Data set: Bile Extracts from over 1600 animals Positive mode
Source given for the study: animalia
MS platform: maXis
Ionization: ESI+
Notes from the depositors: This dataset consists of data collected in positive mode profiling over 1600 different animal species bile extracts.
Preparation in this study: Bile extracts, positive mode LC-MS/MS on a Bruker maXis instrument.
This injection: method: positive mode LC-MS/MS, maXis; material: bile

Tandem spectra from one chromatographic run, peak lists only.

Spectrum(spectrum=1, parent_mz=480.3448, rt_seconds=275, peak_mz=[480.3447, 478.3303, 478.2186, 465.3162, 464.3197, 446.3164, 382.3111, 337.2559, 180.0783, 164.1084], y=[999, 362, 18, 29, 16, 13, 13, 16, 16, 21])

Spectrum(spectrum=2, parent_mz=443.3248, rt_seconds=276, peak_mz=[443.3253, 441.3158, 440.3145, 428.2665, 425.3065, 353.2467, 253.1927, 215.1411, 171.1194, 123.0870], y=[999, 269, 230, 27, 44, 28, 36, 25, 29, 27])

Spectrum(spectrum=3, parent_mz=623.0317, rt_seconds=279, peak_mz=[623.0302, 558.0183, 541.0143, 540.0046, 477.9871, 475.9951, 455.9877, 413.9770, 393.9650, 331.9525], y=[999, 299, 145, 922, 371, 245, 197, 195, 177, 142])

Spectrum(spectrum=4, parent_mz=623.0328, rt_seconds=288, peak_mz=[623.0317, 558.0190, 541.0160, 540.0045, 477.9889, 475.9921, 455.9856, 413.9735, 393.9717, 331.9525], y=[976, 332, 119, 999, 397, 217, 193, 151, 258, 120])

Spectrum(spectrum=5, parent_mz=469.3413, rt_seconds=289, peak_mz=[469.3417, 467.3255, 467.2824, 451.3239, 355.2618, 213.1640, 173.1306, 159.1123, 147.1175, 131.0887], y=[999, 21, 12, 12, 21, 20, 13, 11, 21, 11])

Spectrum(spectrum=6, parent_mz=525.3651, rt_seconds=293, peak_mz=[525.3646, 523.3502, 523.2419, 522.3400, 509.3668, 507.3633, 506.3571, 453.3000, 429.2677, 190.1192], y=[999, 452, 48, 30, 38, 46, 46, 35, 30, 37])

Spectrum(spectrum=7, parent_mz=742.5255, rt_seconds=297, peak_mz=[385.2334, 364.2549, 363.2516, 361.2377, 346.2451, 345.2413, 334.3208, 327.2307, 317.2462, 299.2364], y=[69, 241, 999, 48, 148, 618, 42, 131, 44, 139])

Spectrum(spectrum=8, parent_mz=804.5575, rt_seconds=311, peak_mz=[415.2856, 414.2913, 413.2643, 412.2781, 411.2498, 391.2830, 374.2753, 373.2717, 357.2771, 355.2616], y=[261, 616, 999, 82, 85, 86, 59, 93, 142, 62])

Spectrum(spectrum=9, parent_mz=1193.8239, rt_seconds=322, peak_mz=[805.5508, 804.5464, 803.5425, 431.2750, 415.2715, 414.2673, 413.2641, 408.3094, 392.2867, 391.2821], y=[34, 115, 213, 31, 41, 261, 999, 28, 57, 112])

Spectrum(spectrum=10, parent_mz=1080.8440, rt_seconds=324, peak_mz=[302.2956, 301.2903, 300.2874, 284.2828, 283.2795, 282.2773, 184.0711], y=[31, 214, 999, 23, 210, 989, 49])

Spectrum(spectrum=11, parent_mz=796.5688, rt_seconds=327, peak_mz=[411.2476, 406.2933, 391.2812, 390.2696, 389.2655, 373.2707, 372.2592, 371.2558, 355.2605, 325.2503], y=[387, 171, 377, 178, 628, 420, 284, 999, 214, 154])

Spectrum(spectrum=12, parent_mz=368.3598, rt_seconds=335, peak_mz=[368.3593, 366.3170, 349.3198, 336.3025, 335.3018, 334.2801, 306.2915, 305.2923, 291.2787, 114.0906], y=[790, 169, 304, 350, 999, 223, 122, 481, 423, 678])

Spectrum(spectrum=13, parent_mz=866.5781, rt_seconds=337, peak_mz=[473.3224, 473.2512, 472.3057, 471.3018, 442.2336, 375.2904, 358.2746, 357.2784, 339.2707, 337.2682], y=[82, 96, 79, 105, 75, 72, 243, 999, 143, 142])

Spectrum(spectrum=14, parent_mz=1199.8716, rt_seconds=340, peak_mz=[808.5778, 807.5742, 433.2911, 416.2827, 415.2795, 414.2675, 413.2644, 410.3235, 358.2801, 357.2773], y=[143, 246, 163, 262, 999, 91, 305, 77, 67, 135])

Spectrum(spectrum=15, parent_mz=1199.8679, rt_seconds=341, peak_mz=[809.5837, 808.5758, 807.5730, 434.2935, 433.2906, 416.2830, 415.2793, 414.2663, 413.2642, 357.2765], y=[46, 139, 256, 41, 158, 256, 999, 126, 450, 61])

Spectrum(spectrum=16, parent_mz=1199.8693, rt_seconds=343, peak_mz=[808.5761, 807.5737, 805.5543, 433.2920, 417.2867, 416.2835, 415.2790, 414.2683, 413.2639, 184.0734], y=[132, 209, 51, 160, 46, 249, 999, 139, 510, 62])

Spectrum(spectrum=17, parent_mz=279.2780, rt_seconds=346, peak_mz=[279.2772, 236.2356, 151.1172, 149.0271, 109.0746, 105.0709, 96.0681, 95.0582], y=[999, 13, 5, 6, 18, 7, 12, 9])

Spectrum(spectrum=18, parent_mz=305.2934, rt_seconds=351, peak_mz=[305.2933, 221.1946, 192.1346, 179.1581, 164.1033, 151.1212, 119.0876, 109.0758, 95.0815, 95.0593], y=[999, 10, 33, 10, 10, 9, 8, 30, 8, 27])

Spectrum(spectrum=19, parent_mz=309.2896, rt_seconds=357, peak_mz=[307.3088, 280.2820, 279.2789, 265.2615, 263.2471, 123.0919, 110.0833], y=[999, 37, 165, 32, 58, 22, 22])

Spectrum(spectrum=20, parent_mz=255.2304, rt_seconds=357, peak_mz=[219.2011, 149.1296, 135.1185, 133.0983, 124.1185, 111.1188, 109.0967, 97.0748, 97.0596, 95.0875], y=[999, 619, 630, 647, 603, 875, 554, 663, 559, 647])

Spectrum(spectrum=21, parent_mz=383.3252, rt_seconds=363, peak_mz=[381.3424, 381.2628, 313.2908, 312.2867, 283.3097, 268.2952, 267.2859, 266.2824, 161.1290, 133.1045], y=[321, 60, 237, 999, 57, 56, 175, 758, 67, 53])

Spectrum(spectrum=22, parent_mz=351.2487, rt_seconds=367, peak_mz=[351.2496, 349.3199, 349.2257, 333.3268, 321.3227, 319.2776, 317.2956, 291.2800, 279.2827, 278.2792], y=[999, 375, 99, 224, 81, 144, 209, 83, 91, 195])

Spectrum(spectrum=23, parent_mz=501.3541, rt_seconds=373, peak_mz=[501.3541, 499.3949, 499.3442, 485.3660, 468.3617, 467.3672, 345.3307, 201.0658, 187.0879, 100.0762], y=[999, 50, 44, 46, 35, 102, 54, 49, 137, 57])

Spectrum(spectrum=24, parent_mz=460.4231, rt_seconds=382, peak_mz=[460.4222, 458.4101, 458.3387, 444.3855, 387.3724, 336.3416, 335.3397, 333.3246, 324.3260, 165.0902], y=[999, 18, 37, 23, 24, 98, 322, 25, 14, 49])

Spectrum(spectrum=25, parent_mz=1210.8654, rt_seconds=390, peak_mz=[808.5891, 807.5512, 806.5555, 805.5547, 804.5516, 782.5708, 746.4861, 745.4764, 621.4821, 184.0720], y=[57, 36, 138, 527, 999, 53, 90, 188, 79, 204])

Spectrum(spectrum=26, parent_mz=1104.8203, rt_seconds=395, peak_mz=[806.5591, 805.5561, 804.5509, 747.4873, 746.4818, 745.4796, 622.4860, 621.4824, 184.0709, 146.9816], y=[128, 504, 999, 29, 140, 297, 92, 228, 38, 52])

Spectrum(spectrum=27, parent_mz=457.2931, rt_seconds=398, peak_mz=[457.2898, 455.3918, 455.3293, 455.2592, 454.3746, 442.3743, 441.3717, 415.2867, 397.3314, 188.0942], y=[999, 243, 132, 58, 138, 141, 362, 55, 60, 58])

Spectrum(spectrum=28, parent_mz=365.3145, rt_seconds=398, peak_mz=[365.3112, 363.3709, 363.2502, 335.2950, 334.2916, 333.2885, 315.2780, 221.1643, 193.1332, 165.1050], y=[79, 761, 29, 31, 200, 999, 39, 25, 27, 24])

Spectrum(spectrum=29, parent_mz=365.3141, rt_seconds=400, peak_mz=[365.3148, 363.3718, 363.2863, 335.2972, 334.2885, 333.2870, 151.0853, 130.0652], y=[63, 999, 210, 27, 166, 799, 23, 45])

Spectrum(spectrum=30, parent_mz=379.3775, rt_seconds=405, peak_mz=[377.3866, 350.3613, 349.3540, 320.3327, 308.3324, 307.3173, 306.3135, 294.3117, 268.2969, 112.0862], y=[411, 101, 592, 99, 71, 145, 999, 363, 126, 122])
